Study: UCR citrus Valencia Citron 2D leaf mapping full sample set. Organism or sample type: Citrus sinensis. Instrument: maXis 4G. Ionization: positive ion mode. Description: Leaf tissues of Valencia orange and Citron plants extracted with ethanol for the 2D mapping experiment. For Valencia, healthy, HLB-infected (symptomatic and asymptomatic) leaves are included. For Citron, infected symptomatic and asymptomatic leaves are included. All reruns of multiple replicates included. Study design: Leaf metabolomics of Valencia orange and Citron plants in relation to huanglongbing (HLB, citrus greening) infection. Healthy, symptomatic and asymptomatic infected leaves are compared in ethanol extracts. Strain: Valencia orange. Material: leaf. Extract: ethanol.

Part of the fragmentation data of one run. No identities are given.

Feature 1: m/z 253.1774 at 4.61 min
253.176(100.0)
131.072(6.0)
211.166(5.6)
173.113(4.7)
217.195(4.4)
107.090(4.0)
208.064(4.0)
155.108(3.1)
147.114(2.7)

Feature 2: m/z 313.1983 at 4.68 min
313.199(100.0)
149.057(6.4)
311.183(4.2)
192.137(3.5)
279.894(2.5)
227.008(2.2)
285.156(2.2)
149.093(2.1)
197.090(2.1)
237.101(2.1)
253.172(2.1)
118.094(2.0)
131.999(2.0)
208.054(1.8)
291.087(1.8)

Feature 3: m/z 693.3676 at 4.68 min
693.366(100.0)
649.378(50.7)
607.403(21.1)
445.312(18.0)
423.326(14.3)
652.390(12.2)
420.123(11.9)
355.127(11.2)
323.118(10.9)
107.080(10.2)
400.081(9.5)
493.216(8.8)
383.027(8.5)
561.231(8.5)
565.250(8.5)
669.310(8.5)
210.107(7.8)
212.067(7.8)

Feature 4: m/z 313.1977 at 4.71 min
313.198(100.0)
311.179(1.6)
244.099(1.4)
149.054(1.4)
300.066(1.1)
101.098(1.1)
272.143(1.0)
271.086(1.0)
144.062(1.0)
149.016(1.0)
285.106(0.9)
194.144(0.9)
258.060(0.9)
293.125(0.9)
109.103(0.8)
146.031(0.8)
202.132(0.8)
213.113(0.8)

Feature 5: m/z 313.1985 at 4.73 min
313.198(100.0)
282.051(27.6)
254.059(15.1)
300.067(14.8)
299.059(4.9)
143.089(4.1)
123.110(3.3)
271.064(3.1)
283.058(3.1)
164.055(3.0)
288.975(3.0)
177.051(2.8)
226.060(2.6)
95.084(2.6)
121.030(2.5)
141.058(2.3)
160.145(2.3)
285.038(2.3)

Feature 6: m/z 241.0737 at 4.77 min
225.042(100.0)
223.063(52.1)
226.043(34.0)
227.022(16.3)
209.012(15.7)
207.034(12.8)
224.056(10.8)
208.034(5.9)
214.984(4.2)
147.117(3.0)
196.945(2.9)
194.998(2.5)
195.916(2.5)
210.984(2.5)
217.919(2.5)
196.986(2.2)
228.082(2.1)
241.076(2.1)

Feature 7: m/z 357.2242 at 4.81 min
357.223(100.0)
329.061(10.6)
355.214(5.3)
344.097(4.1)
169.011(3.5)
173.114(3.5)
330.072(3.5)
215.017(3.4)
329.129(3.3)
185.121(3.0)
247.098(2.8)
317.129(2.8)
187.111(2.7)
239.111(2.7)
328.988(2.7)
135.041(2.6)
145.093(2.6)
198.087(2.5)

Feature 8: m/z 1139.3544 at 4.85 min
395.111(100.0)
396.115(18.7)
767.234(15.8)
768.236(6.9)
365.065(5.8)
397.116(3.0)
380.087(2.9)

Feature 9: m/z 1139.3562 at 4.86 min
395.111(100.0)
396.114(19.4)
767.231(16.8)
365.062(6.9)
768.237(5.4)
380.088(3.5)
397.117(2.8)

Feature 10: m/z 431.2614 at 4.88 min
431.263(100.0)
429.285(10.4)
367.053(3.6)
209.119(2.9)
356.174(2.9)
207.063(2.8)
404.063(2.7)
313.231(2.6)
429.191(2.6)
371.234(2.4)
383.172(2.4)
303.175(2.3)
116.070(2.2)
390.045(2.1)
225.186(2.0)
273.071(2.0)
359.028(1.9)
124.016(1.8)

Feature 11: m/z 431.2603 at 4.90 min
431.261(100.0)
429.289(10.7)
429.239(6.3)
365.151(5.3)
274.099(4.2)
350.053(4.2)
211.054(4.0)
313.197(3.7)
312.163(3.6)
372.067(3.3)
389.265(3.3)
153.016(2.9)
329.107(2.9)
359.033(2.9)
371.234(2.9)
131.082(2.7)
196.979(2.7)
229.130(2.6)

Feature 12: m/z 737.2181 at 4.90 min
395.108(100.0)
365.099(50.8)
365.062(20.9)
396.120(14.8)
366.075(8.6)
380.099(6.1)
396.176(5.4)
365.175(5.1)
439.121(3.9)
303.049(3.8)
672.211(3.7)
633.205(3.6)
268.057(3.3)
400.162(3.3)
149.096(3.2)
263.064(3.1)
395.033(3.1)
397.144(3.1)

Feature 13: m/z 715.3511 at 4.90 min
715.357(100.0)
367.081(38.3)
553.292(26.4)
368.080(25.3)
213.042(14.9)
554.294(14.9)
698.128(14.1)
201.080(13.0)
353.185(12.3)
507.139(12.3)
366.102(11.5)
595.304(11.5)
243.044(10.4)
698.372(10.4)
229.076(9.7)
405.210(9.7)
697.096(9.7)
121.101(9.3)

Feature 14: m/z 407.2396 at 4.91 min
407.240(100.0)
405.218(23.1)
101.058(11.6)
281.092(7.1)
367.075(6.2)
366.092(4.4)
375.077(4.0)
405.055(4.0)
405.274(3.8)
322.111(3.6)
333.998(3.1)
239.162(2.7)

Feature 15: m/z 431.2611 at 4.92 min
431.259(100.0)
429.280(21.6)
392.826(7.5)
417.050(7.2)
429.330(6.9)
272.090(5.6)
312.136(5.3)
372.246(5.1)
411.074(5.1)
331.207(4.8)
346.103(4.8)
346.965(4.8)
423.047(4.8)
419.058(4.5)
84.065(3.7)
371.232(3.2)

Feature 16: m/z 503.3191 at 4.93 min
503.319(100.0)
501.303(29.7)
117.091(5.0)
483.350(4.6)
213.116(4.2)
250.179(3.6)
382.258(3.5)
217.991(3.2)
314.160(3.2)
352.128(3.2)
463.082(3.1)
105.018(2.9)
312.970(2.9)
178.054(2.7)
285.187(2.7)
277.037(2.6)
139.969(2.4)
263.051(2.4)

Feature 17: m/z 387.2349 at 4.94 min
387.232(100.0)
359.059(15.6)
125.092(13.4)
177.038(12.3)
228.124(11.6)
302.993(10.1)
372.074(10.1)
119.085(8.0)
213.123(8.0)
160.020(7.6)
241.091(7.6)
255.155(7.6)
280.161(7.6)
331.087(7.6)
337.661(7.6)
316.052(7.2)
349.233(7.2)
302.897(6.9)

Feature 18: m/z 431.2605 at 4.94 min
429.281(100.0)
431.262(66.3)
163.110(12.9)
207.114(11.8)
390.188(11.8)
167.072(11.0)
312.289(10.6)
251.069(9.8)
317.016(9.8)
374.034(9.8)
420.078(9.8)
304.127(9.4)
110.014(9.0)
299.019(9.0)
331.071(7.8)
409.990(7.8)
159.028(7.5)
172.029(7.5)

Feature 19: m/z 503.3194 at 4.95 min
503.320(100.0)
501.305(10.9)
177.059(2.6)
283.035(1.9)
325.663(1.7)
223.142(1.6)
233.149(1.6)
440.051(1.5)
319.113(1.5)
175.133(1.3)
295.068(1.3)
318.022(1.3)
130.998(1.3)
241.965(1.3)
180.884(1.2)
483.355(1.2)
325.186(1.1)
331.070(1.1)

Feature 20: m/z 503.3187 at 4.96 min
503.319(100.0)
501.303(7.2)
445.281(1.1)
177.051(1.0)
483.325(0.9)
405.846(0.7)
368.808(0.7)
434.175(0.6)
487.095(0.6)
117.091(0.6)
118.080(0.6)
483.383(0.6)
496.416(0.6)
247.096(0.6)
253.130(0.6)
421.071(0.6)
174.047(0.5)
183.002(0.5)

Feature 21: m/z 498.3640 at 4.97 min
498.364(100.0)
117.089(69.0)
115.075(67.7)
175.132(67.7)
231.160(53.8)
99.079(33.5)
233.170(31.0)
173.123(30.4)
291.218(27.9)
289.201(26.6)
496.310(26.0)
176.137(24.0)
463.895(18.4)
276.147(17.7)
313.006(17.1)
183.993(15.8)
393.676(15.8)
481.311(15.8)

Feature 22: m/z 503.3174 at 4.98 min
503.318(100.0)
501.307(4.0)
498.363(2.0)
500.369(1.5)
233.176(1.3)
352.272(0.9)
499.365(0.9)
464.331(0.8)
495.927(0.7)
173.116(0.6)
495.844(0.6)
391.116(0.6)
484.356(0.5)
195.179(0.5)
317.166(0.5)
465.343(0.5)

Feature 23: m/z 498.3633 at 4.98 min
498.360(100.0)
117.091(66.9)
115.075(33.8)
233.170(33.1)
482.332(31.1)
355.218(27.0)
481.343(26.3)
483.346(23.6)
133.101(23.0)
175.133(23.0)
291.157(23.0)
357.085(22.3)
133.066(21.6)
476.255(21.6)
175.113(20.9)
231.179(20.3)
285.159(20.3)
349.253(20.3)

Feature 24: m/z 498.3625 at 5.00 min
498.366(100.0)
117.089(51.7)
175.130(41.3)
233.174(22.7)
115.074(22.2)
463.321(16.8)
231.156(13.4)
101.057(12.7)
118.094(10.9)
145.048(9.0)
209.112(8.8)
291.211(8.0)
398.740(8.0)
116.079(7.5)
221.138(7.5)
123.111(7.2)
232.168(7.2)
358.046(7.2)

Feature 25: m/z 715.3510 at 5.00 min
715.350(100.0)
553.288(14.1)
713.327(6.2)
509.175(5.3)
437.124(5.2)
645.260(5.0)
363.109(4.6)
197.078(4.5)
507.179(4.5)
333.151(4.4)
521.192(4.1)
493.156(4.0)
495.173(4.0)
572.171(4.0)
321.041(3.8)
401.179(3.8)
403.183(3.8)
351.258(3.7)

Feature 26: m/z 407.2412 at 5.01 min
407.238(100.0)
175.072(17.1)
372.309(12.8)
268.125(12.4)
159.000(11.6)
203.030(9.7)
282.135(9.7)
122.984(8.9)
340.077(8.9)
405.216(8.5)
213.162(8.1)
255.092(8.1)
175.032(7.8)
253.180(7.4)
375.067(7.4)
393.297(7.4)
405.247(7.0)
165.032(6.6)

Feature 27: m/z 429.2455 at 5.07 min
429.246(100.0)
209.118(7.6)
222.089(7.3)
241.044(7.3)
223.163(7.1)
427.275(7.1)
299.105(6.0)
227.062(5.8)
237.079(5.8)
365.187(5.3)
201.020(5.0)
323.091(5.0)
371.218(5.0)
367.206(4.8)
175.083(4.5)
207.060(4.5)
273.201(4.5)
427.218(4.5)

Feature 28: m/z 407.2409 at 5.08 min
407.240(100.0)
101.056(18.6)
405.232(17.3)
297.231(15.4)
321.174(15.1)
137.007(9.9)
358.051(9.9)
303.185(9.6)
360.680(8.7)
117.033(8.0)
167.163(7.4)
254.060(7.4)
84.957(7.0)
275.168(7.0)
375.064(6.7)
405.266(6.7)
144.087(6.4)
281.000(5.8)

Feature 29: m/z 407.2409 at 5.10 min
407.237(100.0)
101.058(20.0)
405.142(17.8)
155.087(11.7)
181.062(11.7)
247.191(11.4)
331.067(10.2)
335.125(10.2)
233.027(9.5)
405.190(9.5)
145.030(8.9)
329.100(8.3)
242.076(7.6)
376.668(7.6)
287.072(7.3)
288.159(7.3)
99.081(6.7)
163.068(6.7)

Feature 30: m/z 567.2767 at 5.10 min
567.279(100.0)
320.303(21.9)
288.067(17.0)
460.203(17.0)
565.365(14.6)
177.052(14.1)
349.253(13.6)
392.067(13.6)
405.904(13.6)
453.129(13.6)
253.074(13.1)
411.247(13.1)
133.100(12.1)
473.109(11.7)
85.028(11.2)
373.085(11.2)
548.781(11.2)
159.090(10.7)

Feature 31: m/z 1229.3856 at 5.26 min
425.121(100.0)
426.125(21.1)
395.073(19.2)
827.254(17.7)
828.255(7.3)
410.098(7.2)
396.075(3.7)
427.127(3.2)

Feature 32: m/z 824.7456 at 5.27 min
425.122(100.0)
395.074(24.8)
426.123(16.2)
410.097(8.6)
396.077(5.6)
411.100(3.3)
623.186(2.6)
401.068(2.5)

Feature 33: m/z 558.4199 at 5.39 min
117.092(100.0)
233.174(81.6)
541.399(64.6)
175.132(37.4)
131.072(27.9)
542.407(27.2)
504.242(21.8)
279.171(20.4)
107.082(19.7)
390.404(19.7)
555.095(19.7)
118.092(19.0)
410.156(19.0)
275.201(18.4)
366.654(18.4)
131.054(17.7)
411.103(17.7)
233.083(16.3)

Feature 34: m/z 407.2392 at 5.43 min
407.242(100.0)
365.157(8.7)
405.219(8.2)
276.132(8.0)
345.062(8.0)
315.051(7.3)
87.043(7.0)
230.145(7.0)
285.057(7.0)
334.154(7.0)
365.121(7.0)
356.166(6.5)
275.080(6.1)
376.063(6.1)
381.079(5.8)
283.179(5.6)
349.678(5.1)
264.037(4.8)

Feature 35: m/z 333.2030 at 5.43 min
333.201(100.0)
331.189(46.0)
143.097(9.7)
116.009(9.2)
258.175(7.8)
227.061(5.9)
119.085(5.7)
285.152(5.7)
218.053(5.5)
231.131(5.5)
206.932(4.0)
133.100(3.8)
331.153(3.8)
149.057(3.1)

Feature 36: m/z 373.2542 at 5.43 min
373.259(100.0)
371.240(23.0)
324.101(7.6)
341.100(7.6)
325.832(7.1)
120.082(6.7)
157.100(6.2)
247.088(5.9)
204.023(5.7)
284.096(5.2)
251.092(5.0)
274.943(5.0)
344.412(5.0)
360.086(4.8)
344.827(4.5)
197.044(4.3)
220.067(4.3)
357.075(4.3)

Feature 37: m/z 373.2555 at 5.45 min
373.254(100.0)
371.243(80.5)
360.080(6.6)
93.065(5.5)
275.074(4.6)
340.090(4.1)
170.989(3.9)
357.101(3.9)
179.026(3.7)
189.105(3.7)
234.996(3.5)
202.108(3.4)
342.061(3.0)
343.088(3.0)
358.080(3.0)
123.104(2.8)
247.941(2.8)
299.122(2.8)

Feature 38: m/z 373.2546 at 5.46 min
371.240(100.0)
373.253(95.7)
212.033(6.4)
275.194(6.4)
123.076(5.6)
257.171(4.9)
343.066(4.9)
99.080(4.7)
136.932(4.5)
167.043(4.5)
227.092(4.3)
337.239(4.2)
150.024(4.0)
146.997(3.5)
170.123(3.3)
291.151(3.3)
342.072(3.1)
371.365(3.0)

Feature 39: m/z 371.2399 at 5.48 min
371.240(100.0)
369.224(6.3)
360.150(1.3)
274.180(1.3)
344.886(1.3)
101.024(1.2)
117.087(1.1)
202.123(1.1)
312.101(1.0)
347.182(1.0)
369.277(1.0)
285.181(1.0)
315.054(0.9)
317.049(0.9)
322.963(0.9)
315.083(0.9)
331.186(0.9)
99.085(0.8)

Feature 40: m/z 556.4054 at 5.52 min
175.128(100.0)
173.114(58.8)
233.174(51.7)
115.074(37.6)
118.099(35.3)
363.148(32.9)
286.852(30.6)
534.749(30.6)
497.936(29.4)
99.081(27.0)
451.018(27.0)
554.303(27.0)
152.986(25.9)
291.208(25.9)
476.038(24.7)
117.089(22.3)
349.271(22.3)
415.132(22.3)

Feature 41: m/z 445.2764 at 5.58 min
445.276(100.0)
258.109(16.1)
247.977(15.1)
292.989(14.1)
377.117(13.1)
443.299(12.1)
255.078(11.6)
230.113(10.6)
277.214(10.6)
411.112(9.5)
191.146(9.0)
313.201(9.0)
357.120(8.5)
271.126(7.5)
225.212(5.5)

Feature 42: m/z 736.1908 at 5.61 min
381.095(100.0)
359.115(19.7)
382.094(17.3)
379.245(13.5)
366.068(4.9)
298.081(3.7)
380.241(2.7)
326.076(2.6)
433.078(2.5)

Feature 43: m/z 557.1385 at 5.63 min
359.111(100.0)
433.074(23.9)
451.099(20.5)
555.310(19.0)
360.116(17.5)
326.072(15.1)
372.047(15.1)
344.088(14.5)
434.093(14.2)
452.098(13.0)
453.092(12.4)
233.188(11.8)
401.717(11.2)
311.056(10.9)
387.094(10.9)
415.074(10.3)
200.149(9.7)
327.005(9.7)

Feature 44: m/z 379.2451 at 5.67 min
379.245(100.0)
171.016(16.0)
377.103(15.6)
189.176(14.9)
201.127(13.0)
377.160(11.9)
95.089(11.5)
309.167(11.2)
313.071(10.4)
361.109(10.4)
207.087(10.0)
209.151(8.9)
225.044(8.2)
326.136(8.2)
377.296(7.8)
275.197(7.1)
339.018(7.1)
164.936(6.7)

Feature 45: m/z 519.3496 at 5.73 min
519.349(100.0)
517.337(11.6)
499.372(2.2)
308.916(2.1)
489.041(2.0)
306.239(1.7)
498.490(1.7)
507.502(1.7)
417.025(1.6)
333.122(1.6)
355.136(1.6)
301.083(1.5)
223.058(1.3)
390.990(1.3)
151.046(1.3)
248.079(1.3)
489.205(1.3)
500.375(1.3)

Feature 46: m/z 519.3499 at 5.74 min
519.349(100.0)
517.335(25.5)
127.115(3.5)
479.156(3.3)
255.921(3.2)
323.984(3.0)
363.052(3.0)
288.886(2.8)
343.693(2.6)
498.501(2.6)
301.829(2.5)
428.236(2.4)
135.042(2.2)
293.135(2.2)
516.321(2.2)
354.272(2.0)
247.079(2.0)
459.326(2.0)

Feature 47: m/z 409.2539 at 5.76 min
409.257(100.0)
407.184(9.5)
325.139(8.7)
223.073(8.2)
260.950(7.5)
307.060(7.2)
311.064(6.4)
181.966(6.2)
358.140(6.2)
335.219(5.9)
283.090(5.1)
254.903(4.9)
334.752(4.9)
319.945(4.1)
318.899(3.9)
325.793(3.6)
191.868(3.3)
325.730(3.3)

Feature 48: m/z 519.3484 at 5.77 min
519.348(100.0)
517.326(15.4)
507.506(3.3)
354.272(3.3)
499.374(3.0)
516.400(2.5)
345.158(2.3)
322.678(2.2)
406.115(2.1)
517.391(2.1)
412.688(2.0)
514.402(2.0)
189.153(1.9)
261.232(1.9)
321.770(1.9)
143.106(1.8)
432.673(1.8)
474.252(1.8)

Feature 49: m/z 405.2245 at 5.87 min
297.175(100.0)
373.081(83.4)
285.071(79.2)
163.041(66.7)
183.093(64.6)
119.083(60.4)
377.135(60.4)
96.051(58.3)
300.142(58.3)
201.023(54.2)
206.910(54.2)
275.199(54.2)
294.953(54.2)
367.188(54.2)
386.282(54.2)
263.098(52.1)
378.203(52.1)
260.223(50.0)

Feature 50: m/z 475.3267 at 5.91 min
475.324(100.0)
183.035(6.1)
146.121(5.2)
334.100(4.8)
362.960(4.6)
151.097(4.2)
394.999(4.0)
414.945(4.0)
223.136(3.9)
378.142(3.6)
272.111(3.3)
416.043(3.3)
473.321(3.1)
353.226(3.0)
457.148(2.8)
300.963(2.7)
415.150(2.7)
275.223(2.5)

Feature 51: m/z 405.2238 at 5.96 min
405.223(100.0)
347.086(5.8)
177.052(4.6)
357.062(3.6)
117.092(3.1)
326.228(3.1)
146.071(2.9)
146.017(2.8)
357.185(2.8)
403.241(2.8)
291.001(2.7)
175.134(2.6)
385.325(2.6)
221.084(2.5)
356.082(2.5)
332.043(2.3)
317.034(2.2)
330.179(2.2)

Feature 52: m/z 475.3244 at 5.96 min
475.325(100.0)
387.247(12.8)
473.302(9.2)
117.034(8.6)
377.165(8.3)
408.185(8.0)
187.150(7.4)
176.943(7.1)
356.135(6.8)
210.147(5.9)
218.974(5.6)
107.081(5.3)
285.952(5.3)
411.072(5.3)
176.064(4.7)
385.142(4.7)
177.026(4.5)
223.978(4.5)

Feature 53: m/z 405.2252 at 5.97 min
405.225(100.0)
375.075(12.2)
347.077(7.3)
373.092(6.0)
357.050(5.4)
175.134(4.7)
329.067(3.5)
348.091(3.5)
273.076(3.2)
374.090(3.2)
403.147(3.2)
177.052(3.0)
317.168(2.9)
402.972(2.9)
335.258(2.8)
403.244(2.7)
117.081(2.7)
332.059(2.6)

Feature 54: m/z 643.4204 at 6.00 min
333.203(100.0)
334.212(20.6)
335.188(17.0)
415.244(13.5)
230.054(9.3)
376.947(8.7)
332.212(8.4)
433.497(8.4)
276.062(8.0)
333.056(8.0)
394.231(8.0)
269.123(7.7)
337.101(7.7)
407.231(7.1)
479.201(7.1)
589.245(7.1)
270.102(6.8)
414.169(6.4)

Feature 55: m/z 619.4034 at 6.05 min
619.403(100.0)
617.384(11.6)
616.446(3.2)
175.133(2.9)
431.195(2.7)
401.472(2.2)
147.115(2.0)
159.035(2.0)
225.186(2.0)
601.978(2.0)
239.167(1.9)
438.076(1.8)
515.212(1.8)
241.051(1.7)
289.125(1.7)
309.220(1.7)
616.249(1.7)
101.093(1.6)

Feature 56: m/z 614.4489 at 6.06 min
614.451(100.0)
117.090(64.0)
175.127(32.4)
95.088(30.6)
233.173(28.8)
156.981(27.9)
241.198(27.0)
389.138(27.0)
119.082(26.1)
463.128(26.1)
461.117(25.2)
503.000(25.2)
116.077(24.3)
315.168(22.5)
370.978(22.5)
389.110(21.6)
453.041(21.6)
463.334(21.6)

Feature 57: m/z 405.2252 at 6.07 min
405.226(100.0)
403.144(15.0)
397.200(13.0)
191.058(11.3)
375.080(11.3)
316.957(10.6)
186.048(9.6)
316.008(9.6)
303.119(8.9)
348.949(8.9)
179.143(8.5)
281.131(8.2)
329.064(8.2)
312.054(7.8)
158.996(7.2)
177.053(6.8)
347.068(6.5)
171.091(6.1)

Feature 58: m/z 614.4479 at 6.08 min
117.090(100.0)
614.446(91.6)
115.075(46.3)
233.169(37.9)
175.119(35.8)
198.959(34.7)
466.310(34.7)
471.222(33.7)
267.078(32.6)
177.054(30.5)
441.180(29.5)
351.298(28.4)
579.415(28.4)
464.189(27.4)
365.265(26.3)
501.726(25.3)
538.583(24.2)
568.243(24.2)

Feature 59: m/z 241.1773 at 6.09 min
81.030(100.0)
139.071(46.3)
153.088(35.1)
123.083(15.7)
135.081(13.6)
95.083(10.7)
183.139(10.7)
142.059(9.5)
91.051(9.1)
110.072(9.1)
164.072(9.1)
82.035(8.3)
108.085(7.4)
211.125(7.4)

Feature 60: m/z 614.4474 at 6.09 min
117.091(100.0)
173.123(59.2)
115.074(56.4)
233.181(54.9)
306.072(53.5)
444.200(42.3)
167.121(39.4)
325.073(39.4)
195.142(38.0)
202.011(38.0)
466.654(38.0)
510.065(38.0)
215.163(36.6)
291.215(35.2)
435.367(35.2)
336.127(33.8)
164.918(32.4)
437.162(29.6)
